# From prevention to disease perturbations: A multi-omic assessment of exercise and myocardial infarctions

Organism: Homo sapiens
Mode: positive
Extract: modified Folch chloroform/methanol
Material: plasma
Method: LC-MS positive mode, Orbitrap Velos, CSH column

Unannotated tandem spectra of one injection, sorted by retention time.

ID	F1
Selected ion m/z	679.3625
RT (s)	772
344.1924 0.036 | 594.0627 0.139 | 594.9158 0.079 | 619.3057 0.188 | 620.6703 0.127 | 621.4661 0.132 | 643.4279 0.062 | 660.7776 0.130
661.4067 0.769 | 662.3992 1.000
END

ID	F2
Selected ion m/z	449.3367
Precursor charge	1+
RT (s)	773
243.0628 0.099 | 290.1990 0.102 | 291.2685 0.216 | 363.8692 0.191 | 366.9977 0.099 | 388.9652 0.258 | 389.9998 0.138 | 391.0164 0.225
431.3732 1.000 | 432.4232 0.090
END

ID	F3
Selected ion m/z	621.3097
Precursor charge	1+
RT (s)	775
271.2813 0.025 | 335.1247 0.031 | 377.0750 0.043 | 433.1531 0.023 | 509.1679 0.172 | 565.2418 1.000 | 591.2849 0.034 | 621.3169 0.619
END

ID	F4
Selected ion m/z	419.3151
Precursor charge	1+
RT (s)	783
113.1424 0.041 | 127.0993 0.852 | 141.1763 0.061 | 149.0213 0.086 | 261.1244 0.074 | 275.0842 1.000 | 279.1499 0.029 | 289.2607 0.057
293.1672 0.361 | 401.3349 0.030
END

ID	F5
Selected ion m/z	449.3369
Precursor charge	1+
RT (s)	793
141.1106 0.132 | 290.1580 0.122 | 308.2956 0.117 | 363.9465 0.203 | 389.1518 0.164 | 390.9967 0.154 | 413.3285 0.119 | 431.3110 0.687
432.3363 0.213 | 449.3433 1.000
END

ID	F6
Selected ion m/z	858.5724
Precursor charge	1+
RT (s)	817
773.1979 0.683 | 776.2041 0.304 | 798.5294 1.000 | 799.9045 0.641 | 801.0751 0.418 | 802.3783 0.539 | 814.5059 0.340 | 816.4876 0.270
822.5774 0.333 | 840.4603 0.693
END

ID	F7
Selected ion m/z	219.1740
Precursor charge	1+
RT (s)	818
135.0884 0.120 | 149.1427 0.354 | 159.0463 0.981 | 161.0707 0.226 | 162.2090 0.306 | 177.1232 0.787 | 178.0084 0.223 | 191.2209 0.229
201.1116 0.775 | 203.2202 1.000
END

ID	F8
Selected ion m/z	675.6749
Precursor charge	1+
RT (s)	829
124.9997 0.029 | 184.0732 1.000 | 185.0767 0.294 | 186.0774 0.126
END

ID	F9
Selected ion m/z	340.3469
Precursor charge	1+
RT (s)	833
97.1130 0.046 | 213.2574 0.039 | 255.2723 0.039 | 269.3279 0.044 | 283.3106 0.042 | 284.2970 0.038 | 304.3533 0.451 | 305.3432 0.457
322.3261 0.958 | 323.3398 1.000
END

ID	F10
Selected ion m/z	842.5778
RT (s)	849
463.2552 0.203 | 562.4509 0.210 | 757.4933 1.000 | 782.3897 0.510 | 783.6490 0.597 | 784.6110 0.579 | 798.8459 0.179 | 823.8723 0.179
824.6743 0.413 | 825.5780 0.259
END

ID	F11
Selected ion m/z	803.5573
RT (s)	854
203.1407 0.046 | 204.1111 0.039 | 219.1089 1.000 | 220.1642 0.767 | 221.1425 0.198 | 729.8332 0.062 | 730.5302 0.098 | 784.3824 0.029
785.2746 0.111 | 786.3414 0.676
END

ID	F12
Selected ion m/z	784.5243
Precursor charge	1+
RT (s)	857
184.0727 0.529 | 437.4259 0.850 | 566.1573 0.547 | 699.9753 0.729 | 724.4755 1.000 | 726.5167 0.481 | 748.5138 0.372 | 766.5656 0.523
767.6001 0.772 | 769.5332 0.807
END

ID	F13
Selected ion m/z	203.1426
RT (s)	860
119.1408 0.172 | 121.1498 0.180 | 133.0813 0.239 | 143.0620 0.242 | 145.1460 0.184 | 146.9907 0.179 | 161.1866 0.371 | 175.1033 1.000
185.0737 0.172 | 188.1446 0.174
END

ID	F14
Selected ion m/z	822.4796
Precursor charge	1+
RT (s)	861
386.1905 0.162 | 518.2415 0.130 | 604.2998 1.000 | 737.5405 0.042 | 760.2915 0.042 | 762.6117 0.089 | 763.5374 0.115 | 766.4344 0.353
804.5958 0.065 | 805.6522 0.039
END

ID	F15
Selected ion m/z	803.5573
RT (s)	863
203.2527 0.047 | 204.1390 0.037 | 219.1233 1.000 | 220.1463 0.771 | 221.1506 0.197 | 729.4361 0.036 | 730.4779 0.104 | 784.7180 0.045
785.9053 0.329 | 786.5663 0.482
END

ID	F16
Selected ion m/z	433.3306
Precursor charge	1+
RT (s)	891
85.1059 0.383 | 99.1319 0.140 | 127.0816 0.667 | 141.1355 0.769 | 149.0333 0.298 | 275.1374 0.986 | 289.1180 1.000 | 293.1782 0.213
307.1956 0.170 | 320.8889 0.075
END

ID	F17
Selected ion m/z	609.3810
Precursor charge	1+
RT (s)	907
184.0033 0.942 | 185.0403 0.164 | 524.0165 0.172 | 524.9279 0.122 | 549.2726 0.313 | 551.0316 0.178 | 551.6796 0.211 | 590.5048 0.791
591.4438 1.000 | 592.3170 0.419
END

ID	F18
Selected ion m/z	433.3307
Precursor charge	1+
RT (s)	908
85.0619 0.361 | 99.0654 0.184 | 127.0961 0.596 | 141.0966 0.639 | 149.0097 0.428 | 275.0529 1.000 | 289.0692 0.941 | 293.2019 0.244
307.2250 0.207 | 320.8662 0.087
END

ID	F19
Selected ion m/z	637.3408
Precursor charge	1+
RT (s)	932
255.0785 0.020 | 281.1304 0.049 | 311.1412 0.098 | 337.1931 0.057 | 367.2039 0.152 | 375.1127 0.060 | 385.2143 0.039 | 431.1750 0.377
432.1789 0.030 | 637.3435 1.000
END

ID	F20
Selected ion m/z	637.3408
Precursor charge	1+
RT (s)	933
311.2160 0.044 | 337.2137 0.042 | 353.2083 0.054 | 367.2265 0.121 | 375.1168 0.403 | 385.2103 0.043 | 417.1758 0.036 | 431.1747 1.000
581.2823 0.048 | 637.3381 0.506
END

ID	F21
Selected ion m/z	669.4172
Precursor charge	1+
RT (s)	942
228.0005 0.045 | 421.8066 0.060 | 606.3012 0.081 | 609.5849 0.054 | 611.3842 1.000 | 633.5458 0.056 | 639.4779 0.065 | 651.3929 0.275
652.3159 0.093 | 660.6346 0.063
END

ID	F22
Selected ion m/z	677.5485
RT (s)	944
124.9998 0.021 | 184.0735 1.000 | 185.0769 0.271 | 186.0777 0.123
END

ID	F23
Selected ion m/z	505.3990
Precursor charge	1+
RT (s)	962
341.6555 0.076 | 423.1006 0.073 | 444.9573 0.108 | 446.9156 0.148 | 461.2981 0.140 | 474.9925 0.080 | 486.6921 0.144 | 487.4079 0.358
488.4876 0.131 | 497.1034 1.000
END

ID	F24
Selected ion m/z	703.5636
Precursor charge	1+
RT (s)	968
184.0667 1.000 | 184.9796 0.216 | 185.9902 0.033 | 684.5092 0.127 | 685.5181 0.044
END

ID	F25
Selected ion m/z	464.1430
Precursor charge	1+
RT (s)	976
147.0655 0.102 | 149.0446 0.150 | 151.0413 0.052 | 341.0184 0.135 | 342.0173 0.193 | 343.0149 1.000 | 359.0276 0.057 | 360.0281 0.054
361.0259 0.518 | 431.0855 0.247
END

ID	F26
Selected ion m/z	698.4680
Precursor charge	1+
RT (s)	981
184.0726 0.184 | 263.2580 0.144 | 311.2948 0.138 | 499.2381 1.000 | 500.2394 0.195 | 515.4633 0.765 | 555.3019 0.707 | 556.3059 0.190
611.3640 0.180 | 639.4543 0.340
END

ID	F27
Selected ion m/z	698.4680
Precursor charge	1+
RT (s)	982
311.2838 0.022 | 517.4930 0.038 | 518.5387 0.063 | 536.6020 0.022 | 574.4740 0.026 | 611.3599 1.000 | 638.4902 0.285 | 639.5198 0.360
680.7859 0.043 | 681.5306 0.040
END

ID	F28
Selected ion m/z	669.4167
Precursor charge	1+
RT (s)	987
447.5092 0.032 | 507.2937 0.045 | 539.3243 0.037 | 544.6509 0.036 | 609.4326 0.055 | 611.3997 1.000 | 612.5157 0.041 | 627.2441 0.054
628.6599 0.037 | 651.3578 0.100
END

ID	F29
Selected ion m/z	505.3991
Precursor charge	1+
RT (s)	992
429.2162 0.113 | 433.4675 0.292 | 445.2932 0.368 | 447.1997 0.207 | 475.6583 0.113 | 487.4752 0.901 | 488.2743 0.324 | 495.9028 0.174
496.8101 1.000 | 497.4263 0.441
END

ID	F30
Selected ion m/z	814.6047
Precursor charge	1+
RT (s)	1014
146.9814 0.201 | 184.0733 1.000 | 283.9083 0.052 | 343.1549 0.045 | 601.7704 0.051 | 609.4811 0.083 | 631.4686 0.534 | 659.3527 0.051
733.6539 0.050 | 796.5712 0.088
END
